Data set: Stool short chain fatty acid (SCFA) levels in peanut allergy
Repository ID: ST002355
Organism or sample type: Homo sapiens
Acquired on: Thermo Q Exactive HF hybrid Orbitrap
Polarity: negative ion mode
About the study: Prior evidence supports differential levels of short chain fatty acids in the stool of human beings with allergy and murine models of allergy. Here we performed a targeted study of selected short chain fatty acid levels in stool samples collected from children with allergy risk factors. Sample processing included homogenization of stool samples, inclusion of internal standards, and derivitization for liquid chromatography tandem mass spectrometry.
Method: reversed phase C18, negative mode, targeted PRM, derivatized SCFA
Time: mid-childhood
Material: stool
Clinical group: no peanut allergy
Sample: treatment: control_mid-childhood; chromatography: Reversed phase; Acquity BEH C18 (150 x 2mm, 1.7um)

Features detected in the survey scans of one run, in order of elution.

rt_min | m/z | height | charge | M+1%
7.53 | 286.0837 | 1.8e5 | 1 | 17
7.56 | 196.0247 | 3.2e4 | - | -
7.59 | 205.9356 | 4.6e4 | - | -
7.61 | 191.9458 | 8.6e4 | - | -
7.61 | 197.9629 | 6.1e4 | - | -
7.63 | 301.1449 | 1.6e5 | 1 | 20
7.63 | 347.1505 | 9.5e4 | 1 | 21
7.64 | 220.0726 | 4.0e4 | 1 | 14
7.75 | 220.0727 | 1.0e5 | 1 | 10
7.75 | 184.9154 | 5.3e4 | - | -
7.78 | 205.9356 | 4.2e4 | - | -
7.80 | 265.9261 | 1.4e5 | 1 | 6
7.82 | 194.9239 | 5.5e4 | - | -
7.82 | 226.9973 | 4.7e4 | - | -
7.83 | 252.0992 | 8.2e4 | 1 | 14
7.85 | 194.9239 | 5.5e4 | - | -
7.86 | 201.1129 | 5.3e4 | - | -
7.88 | 280.0943 | 1.7e5 | 1 | 15
7.88 | 343.0900 | 3.6e4 | 1 | 22
7.89 | 201.1129 | 5.6e4 | 1 | 13
7.90 | 197.9629 | 6.0e4 | - | -
7.93 | 321.0667 | 5.6e4 | 1 | 17
7.94 | 184.9155 | 5.6e4 | - | -
7.94 | 173.9958 | 3.9e4 | - | -
7.94 | 277.0470 | 1.7e5 | 1 | 12
7.94 | 286.0838 | 8.9e4 | 1 | 16
7.94 | 332.0894 | 3.4e4 | 1 | 15
8.02 | 300.0993 | 3.2e5 | 1 | 16
8.02 | 346.1049 | 3.4e4 | - | -
8.04 | 206.9725 | 1.1e5 | - | -
8.04 | 228.1255 | 8.5e4 | - | -
8.04 | 305.0339 | 4.9e4 | - | -
8.05 | 224.2137 | 4.6e4 | - | -
8.05 | 261.0842 | 6.9e6 | 1 | 11
8.05 | 329.0283 | 4.9e4 | - | -
8.05 | 307.0318 | 4.6e4 | - | -
8.06 | 225.1071 | 1.0e8 | 1 | 11
8.06 | 451.2226 | 1.0e6 | 1 | 21
8.06 | 226.1045 | 9.4e5 | 1 | 10
8.06 | 271.1131 | 7.9e5 | 1 | 12
8.06 | 293.0951 | 5.1e5 | 1 | 16
8.06 | 438.0178 | 3.3e5 | 1 | 14
8.06 | 339.1005 | 2.3e5 | - | -
8.06 | 315.1394 | 1.1e5 | - | -
8.06 | 262.0816 | 6.6e4 | - | -
8.06 | 323.0750 | 5.2e4 | - | -
8.06 | 313.1238 | 4.2e4 | - | -
8.06 | 301.1235 | 3.1e4 | - | -
8.07 | 288.1033 | 1.3e6 | 1 | 13
8.07 | 487.1993 | 3.6e5 | 1 | 21
8.07 | 370.0301 | 2.8e5 | - | -
8.07 | 321.9982 | 1.3e5 | - | -
8.07 | 327.0330 | 9.7e4 | - | -
8.07 | 205.9356 | 5.2e4 | - | -
8.07 | 260.0779 | 4.0e4 | - | -
8.07 | 323.0062 | 3.9e4 | - | -
8.07 | 343.0435 | 3.9e4 | - | -
8.07 | 325.0325 | 3.6e4 | - | -
8.07 | 224.1012 | 4.2e5 | - | -
8.07 | 323.9960 | 1.1e5 | - | -
8.08 | 170.9436 | 7.9e4 | - | -
8.09 | 444.1282 | 3.2e4 | - | -
8.12 | 192.9284 | 1.4e5 | - | -
8.13 | 170.9437 | 6.9e4 | - | -
8.13 | 229.1321 | 2.2e5 | 1 | 13
8.14 | 254.0607 | 1.2e5 | 1 | 14
8.15 | 225.0467 | 5.2e5 | 1 | 12
8.15 | 225.1651 | 1.8e5 | - | -
8.16 | 222.0283 | 5.4e4 | - | -
8.17 | 487.1993 | 2.7e5 | - | -
8.17 | 339.1005 | 2.5e5 | - | -
8.17 | 489.1963 | 8.9e4 | - | -
8.17 | 439.0212 | 4.3e4 | - | -
8.17 | 184.9155 | 7.4e4 | - | -
8.17 | 329.0283 | 4.3e4 | - | -
8.18 | 261.0842 | 5.6e6 | 1 | 10
8.18 | 288.1033 | 1.3e6 | 1 | 11
8.18 | 370.0301 | 2.7e5 | - | -
8.18 | 327.0329 | 1.1e5 | - | -
8.18 | 315.1395 | 9.4e4 | - | -
8.18 | 262.0816 | 6.3e4 | - | -
8.18 | 323.0061 | 6.0e4 | - | -
8.18 | 360.0015 | 5.4e4 | - | -
8.18 | 323.0751 | 4.7e4 | - | -
8.18 | 325.0040 | 4.2e4 | - | -
8.18 | 182.1009 | 3.8e4 | - | -
8.18 | 225.1070 | 8.8e7 | 1 | 11
8.18 | 271.1131 | 9.6e5 | 1 | 12
8.18 | 451.2225 | 9.4e5 | 1 | 20
8.18 | 226.1044 | 8.1e5 | 1 | 11
8.18 | 293.0951 | 4.3e5 | 1 | 13
8.18 | 198.9361 | 1.2e5 | - | -
8.18 | 488.2030 | 6.6e4 | - | -
8.18 | 224.0889 | 4.7e4 | - | -
8.18 | 361.0828 | 3.8e4 | - | -
8.18 | 325.0325 | 3.8e4 | - | -
8.18 | 301.1236 | 3.6e4 | - | -
8.18 | 438.0178 | 3.0e5 | - | -
8.18 | 224.1010 | 2.6e5 | - | -
8.18 | 157.0111 | 8.7e4 | - | -
